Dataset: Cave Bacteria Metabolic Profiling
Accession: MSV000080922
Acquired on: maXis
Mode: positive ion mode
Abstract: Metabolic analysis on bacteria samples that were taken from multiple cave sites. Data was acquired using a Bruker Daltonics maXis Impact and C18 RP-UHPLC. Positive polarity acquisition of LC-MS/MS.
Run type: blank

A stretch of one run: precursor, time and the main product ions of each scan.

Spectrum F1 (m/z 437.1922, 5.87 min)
100.9485,"85" 117.0004,"69" 136.9745,"72" 149.0232,"73"
159.0027,"73" 159.9667,"76" 164.9398,"106" 165.1237,"71"
169.9632,"66" 213.9781,"76" 214.9853,"84" 220.8982,"66"
256.8637,"72" 263.0716,"80" 285.1361,"67" 286.8808,"71"
315.1595,"80" 337.1476,"66" 344.3872,"80" 359.2445,"72"
365.9054,"77" 437.1913,"1000"

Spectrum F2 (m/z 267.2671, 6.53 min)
91.0521,"65" 97.9986,"97" 98.9848,"1000" 118.9825,"97"
125.0999,"92" 136.0617,"90" 153.9577,"97" 156.0911,"65"
169.1016,"83" 173.0924,"71" 179.0851,"87" 181.0937,"77"
181.1552,"90" 182.0740,"80" 183.9456,"89" 191.1042,"100"
203.1849,"64" 221.8860,"112" 223.1135,"66" 224.1510,"71"
226.2480,"81" 249.1367,"69"

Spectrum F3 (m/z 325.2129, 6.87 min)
81.0709,"104" 103.0746,"96" 106.0707,"150" 114.9540,"88"
131.0883,"84" 151.0734,"91" 165.0906,"99" 171.0171,"99"
172.1210,"98" 193.1017,"87" 199.0892,"91" 205.0479,"84"
213.1677,"126" 214.2545,"106" 224.0350,"103" 242.8642,"93"
249.1808,"85" 263.1653,"98" 263.2104,"98" 305.2349,"91"
323.1861,"95" 325.2112,"1000"

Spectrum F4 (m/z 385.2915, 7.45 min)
79.0523,"76" 82.9448,"66" 95.0847,"95" 115.9664,"73"
199.0721,"64" 205.0195,"68" 221.0253,"58" 267.1692,"69"
269.1874,"60" 287.1571,"68" 313.2148,"83" 319.8989,"76"
324.3282,"84" 325.1393,"62" 325.2153,"110" 326.2190,"62"
327.2274,"298" 328.2350,"60" 329.1588,"74" 344.2398,"84"
383.2601,"76" 385.2916,"1000"

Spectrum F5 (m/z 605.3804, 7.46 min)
82.9448,"91" 187.1026,"79" 215.0641,"70" 216.9045,"82"
268.9461,"76" 269.2200,"70" 287.2447,"70" 297.2411,"157"
301.1414,"192" 302.1374,"73" 314.1195,"76" 315.1786,"78"
315.2290,"135" 321.2412,"116" 325.2047,"144" 327.2297,"1000"
328.2340,"356" 329.2390,"81" 339.2314,"74" 343.2384,"78"
359.2817,"73" 442.2960,"76"

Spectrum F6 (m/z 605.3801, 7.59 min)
139.1372,"58" 142.9520,"70" 196.8692,"67" 234.1371,"59"
235.0078,"75" 301.1409,"129" 302.1414,"58" 304.2562,"75"
305.2407,"59" 317.2556,"59" 321.2333,"95" 327.2300,"1000"
328.0488,"62" 328.2344,"439" 329.2252,"81" 337.1075,"61"
345.2273,"58" 355.2165,"62" 365.2289,"60" 371.1703,"61"
401.2804,"65" 600.6031,"58"

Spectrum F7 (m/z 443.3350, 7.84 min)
121.0623,"95" 132.0802,"83" 136.0618,"96" 136.1175,"93"
164.9833,"80" 173.0088,"123" 198.9964,"95" 227.0322,"89"
235.1116,"90" 285.2169,"77" 299.1844,"93" 316.1733,"99"
327.2323,"218" 329.2517,"161" 341.2396,"151" 342.2144,"87"
343.2264,"77" 352.1774,"84" 367.1729,"86" 373.0696,"95"
425.2281,"114" 443.3346,"1000"

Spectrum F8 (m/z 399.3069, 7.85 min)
82.0763,"85" 97.0662,"92" 115.9643,"77" 133.0987,"80"
135.0805,"82" 149.0476,"84" 157.1011,"102" 164.9291,"73"
172.9958,"79" 175.0095,"73" 217.1155,"71" 228.2318,"75"
242.8457,"76" 286.0770,"92" 303.2311,"75" 308.2010,"76"
311.2550,"81" 313.1416,"72" 327.6748,"77" 343.2199,"153"
355.1831,"85" 399.3062,"1000"

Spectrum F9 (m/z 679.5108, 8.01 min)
103.0503,"28" 174.9540,"25" 249.1805,"27" 292.1670,"28"
303.2258,"26" 305.2451,"149" 306.2480,"52" 321.2382,"52"
327.2266,"25" 349.2360,"45" 349.2713,"69" 350.3217,"32"
351.2507,"1000" 352.2514,"171" 353.2091,"41" 353.2652,"62"
354.1958,"25" 369.2338,"27" 372.1942,"40" 373.2305,"64"
379.3355,"31" 409.1346,"25"

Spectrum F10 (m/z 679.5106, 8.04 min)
305.2444,"113" 306.2489,"16" 349.2359,"25" 349.2678,"48"
350.2717,"17" 351.2500,"1000" 352.2542,"219" 353.2546,"37"
677.4713,"15"

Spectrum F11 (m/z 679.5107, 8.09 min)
305.2454,"76" 306.2452,"22" 307.2532,"11" 327.2231,"13"
349.2321,"24" 349.2696,"21" 351.1906,"11" 351.2501,"1000"
351.3129,"16" 352.2531,"190" 353.2636,"127" 354.2698,"16"
373.2333,"17"

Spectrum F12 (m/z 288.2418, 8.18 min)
95.0871,"441" 105.0700,"1000" 107.0861,"590" 109.1007,"697"
119.0834,"533" 133.1013,"672" 135.0787,"456" 135.1169,"610"
142.0740,"456" 143.0932,"590" 147.1155,"800" 151.1111,"692"
157.0996,"451" 159.1155,"543" 161.0975,"667" 161.1321,"456"
171.1184,"728" 179.1436,"538" 187.1481,"456" 229.1960,"446"
270.2350,"456" 288.2445,"759"

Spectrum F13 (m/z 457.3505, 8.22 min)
141.9794,"91" 151.0881,"141" 157.0986,"89" 158.9853,"76"
172.0793,"77" 174.9964,"76" 183.0061,"96" 187.0020,"81"
187.1516,"81" 195.0124,"89" 200.0184,"77" 201.0937,"96"
209.0867,"86" 213.0314,"86" 239.1397,"94" 245.8877,"107"
287.9021,"109" 301.1418,"81" 343.2203,"78" 351.9724,"90"
378.7929,"78" 457.3498,"1000"

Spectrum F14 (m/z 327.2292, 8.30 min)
87.0809,"87" 102.0719,"75" 103.0745,"68" 121.1015,"73"
139.1078,"70" 159.1355,"73" 163.1449,"84" 175.1592,"77"
182.0364,"79" 193.0600,"72" 195.1787,"98" 220.0274,"91"
220.8685,"87" 229.2175,"83" 230.1453,"80" 239.0687,"72"
261.9024,"69" 265.2515,"83" 285.2789,"91" 308.1447,"80"
325.2142,"130" 327.2276,"1000"

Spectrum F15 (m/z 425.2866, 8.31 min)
95.0187,"98" 115.9663,"66" 119.9798,"73" 131.0002,"68"
141.0050,"70" 147.0159,"69" 173.0124,"105" 174.9939,"69"
179.1967,"66" 181.0080,"74" 181.0294,"64" 184.9849,"72"
185.0308,"66" 189.0094,"93" 199.0242,"122" 227.0597,"74"
246.0838,"69" 301.1125,"64" 303.3379,"64" 324.3245,"69"
422.2570,"66" 425.2865,"1000"

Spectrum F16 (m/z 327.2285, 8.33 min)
73.0435,"92" 89.0694,"104" 91.0558,"101" 93.0736,"141"
95.0845,"100" 97.1012,"76" 99.0837,"90" 107.0874,"87"
109.1015,"104" 122.1075,"79" 149.1419,"82" 153.0684,"89"
172.0685,"90" 176.0336,"76" 203.1761,"83" 212.1267,"79"
232.1761,"105" 253.2097,"81" 255.1714,"79" 265.2557,"92"
285.2812,"182" 327.2306,"1000"

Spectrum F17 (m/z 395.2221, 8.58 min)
116.9716,"620" 130.9990,"342" 140.9908,"195" 142.9989,"238"
145.0158,"212" 157.0131,"279" 158.9950,"217" 170.9955,"1000"
173.0092,"505" 174.9904,"750" 176.9891,"292" 181.0521,"196"
184.9844,"586" 185.0119,"330" 186.9807,"246" 187.0065,"322"
189.0037,"430" 191.0000,"214" 191.0209,"251" 199.0246,"488"
313.1665,"253" 331.1763,"236"

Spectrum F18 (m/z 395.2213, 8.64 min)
116.9765,"394" 128.9837,"334" 131.0010,"319" 142.9992,"398"
152.9921,"259" 153.0192,"294" 158.9956,"375" 170.9935,"289"
173.0108,"470" 174.9880,"1000" 176.9858,"345" 184.9869,"415"
185.0132,"430" 189.0062,"394" 191.0029,"279" 199.0289,"315"
203.0189,"300" 209.0821,"298" 211.0792,"270" 313.1646,"417"
331.1720,"377" 393.3006,"264"

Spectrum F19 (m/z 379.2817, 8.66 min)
109.0640,"385" 111.0052,"333" 128.9869,"340" 129.9436,"468"
129.9980,"410" 153.0710,"333" 157.1034,"346" 184.8942,"641"
209.9871,"397" 213.0486,"474" 214.2550,"1000" 235.0991,"417"
255.9533,"506" 277.9917,"365" 279.1529,"417" 295.1988,"391"
313.2067,"346" 331.2162,"340" 339.1689,"372" 343.2665,"353"
377.3059,"461" 377.3469,"423"

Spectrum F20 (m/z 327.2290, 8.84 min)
82.0725,"83" 95.0877,"105" 103.0704,"75" 115.9625,"133"
133.1053,"99" 143.0873,"78" 147.0736,"88" 151.0902,"78"
157.0260,"116" 161.0997,"87" 165.1183,"93" 204.8597,"77"
210.8808,"81" 215.8859,"83" 232.8611,"148" 244.8846,"77"
253.8996,"104" 284.2922,"105" 285.2735,"102" 286.2814,"78"
307.2170,"82" 327.2298,"1000"

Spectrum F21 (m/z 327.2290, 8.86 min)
96.0873,"92" 103.0744,"66" 107.0904,"91" 115.1094,"86"
121.1058,"102" 126.9630,"62" 159.1178,"77" 165.1285,"89"
185.1280,"65" 194.8621,"74" 209.9609,"63" 228.8924,"119"
230.8634,"64" 230.8915,"61" 232.8853,"72" 256.2632,"75"
257.1884,"62" 271.2061,"64" 283.2050,"61" 284.1464,"68"
325.2143,"174" 327.2280,"1000"

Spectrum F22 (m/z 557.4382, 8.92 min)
117.0928,"43" 121.0621,"40" 152.0520,"35" 166.0955,"38"
210.8953,"46" 220.8713,"43" 226.0146,"50" 241.2217,"40"
253.9250,"38" 258.1361,"33" 277.2132,"35" 280.1499,"34"
301.1386,"44" 321.2472,"35" 327.2244,"38" 342.1109,"35"
385.1165,"35" 386.3072,"35" 389.2194,"34" 429.6946,"40"
437.1887,"34" 557.4379,"1000"

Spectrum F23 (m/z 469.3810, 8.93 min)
60.0155,"141" 81.0726,"126" 119.0843,"104" 155.0051,"117"
183.0272,"108" 189.0896,"128" 199.0353,"106" 223.2024,"101"
248.9169,"108" 257.9477,"108" 284.1197,"117" 287.1723,"121"
301.1308,"106" 341.1938,"148" 357.1864,"110" 358.8367,"128"
369.1669,"152" 413.3871,"134" 453.9719,"137" 466.5331,"119"
467.3808,"110" 469.3846,"1000"

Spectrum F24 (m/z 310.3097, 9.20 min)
99.0481,"74" 109.0639,"93" 111.0784,"74" 129.0703,"74"
130.1293,"78" 136.1264,"85" 142.9518,"132" 149.0181,"77"
156.1320,"92" 159.0726,"73" 165.0902,"85" 195.8817,"99"
209.1265,"91" 232.8367,"73" 239.1115,"104" 243.2077,"75"
250.1099,"77" 251.0790,"77" 270.1171,"73" 272.2775,"95"
291.1144,"78" 310.3099,"1000"

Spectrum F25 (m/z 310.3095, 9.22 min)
79.0539,"486" 83.0895,"473" 95.0884,"568" 109.0306,"596"
116.1059,"527" 128.1123,"712" 142.1235,"411" 149.0278,"404"
149.1309,"479" 153.1274,"425" 164.8730,"418" 167.0858,"425"
172.9718,"431" 173.0738,"521" 217.2760,"411" 248.0738,"438"
253.1273,"431" 284.3541,"466" 292.2720,"466" 295.2804,"418"
297.1757,"479" 310.3097,"1000"

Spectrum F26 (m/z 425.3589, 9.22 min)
116.9732,"158" 131.0022,"175" 140.0035,"184" 142.9983,"144"
145.0151,"133" 158.9951,"192" 160.9890,"255" 167.0358,"158"
170.9937,"156" 173.0066,"183" 174.9893,"348" 176.9858,"193"
184.9831,"385" 185.0112,"141" 186.9818,"118" 187.0112,"121"
189.0039,"174" 191.0002,"121" 201.0010,"236" 203.0231,"156"
359.2093,"136" 425.3583,"1000"

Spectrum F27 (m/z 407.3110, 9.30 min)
94.0619,"551" 95.0845,"654" 113.0585,"654" 138.0161,"542"
159.1152,"570" 185.0090,"607" 191.1781,"561" 226.0592,"561"
238.1258,"542" 257.2304,"551" 287.2373,"542" 300.1574,"617"
335.1353,"561" 343.1887,"551" 347.1402,"561" 361.1899,"1000"
361.2353,"551" 365.2548,"570" 373.2376,"561" 387.1943,"617"
405.2210,"580" 405.3215,"720"

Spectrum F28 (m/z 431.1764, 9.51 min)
135.1147,"15" 151.0737,"16" 162.9111,"14" 169.0932,"16"
173.1312,"16" 175.8725,"17" 178.9958,"15" 180.9898,"15"
196.0930,"16" 205.1043,"15" 296.1963,"16" 327.2238,"21"
375.1078,"18" 388.0276,"15" 391.2804,"19" 401.1286,"16"
415.1461,"75" 416.1500,"74" 417.1597,"17" 428.3888,"20"
429.3949,"36" 431.1781,"1000"

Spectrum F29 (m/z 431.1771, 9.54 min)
109.1074,"72" 111.0427,"65" 134.0770,"71" 137.1277,"85"
143.9754,"66" 165.0926,"68" 166.0287,"68" 171.0139,"62"
179.9982,"59" 207.1647,"60" 257.1913,"97" 293.2003,"61"
325.2100,"69" 370.1715,"67" 377.3847,"67" 387.3119,"90"
415.1440,"250" 416.1530,"78" 428.3880,"119" 429.3217,"69"
429.3843,"60" 431.1775,"1000"

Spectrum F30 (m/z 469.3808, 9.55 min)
97.1011,"44" 128.9731,"46" 129.0702,"47" 133.1029,"63"
135.1170,"47" 162.0167,"40" 171.0763,"44" 177.1597,"41"
199.0167,"46" 204.9790,"46" 207.9981,"41" 229.0769,"43"
239.0959,"48" 299.3038,"45" 328.6711,"46" 361.2199,"44"
437.2550,"41" 466.2249,"43" 467.3329,"42" 467.4876,"42"
467.5339,"124" 469.3827,"1000"
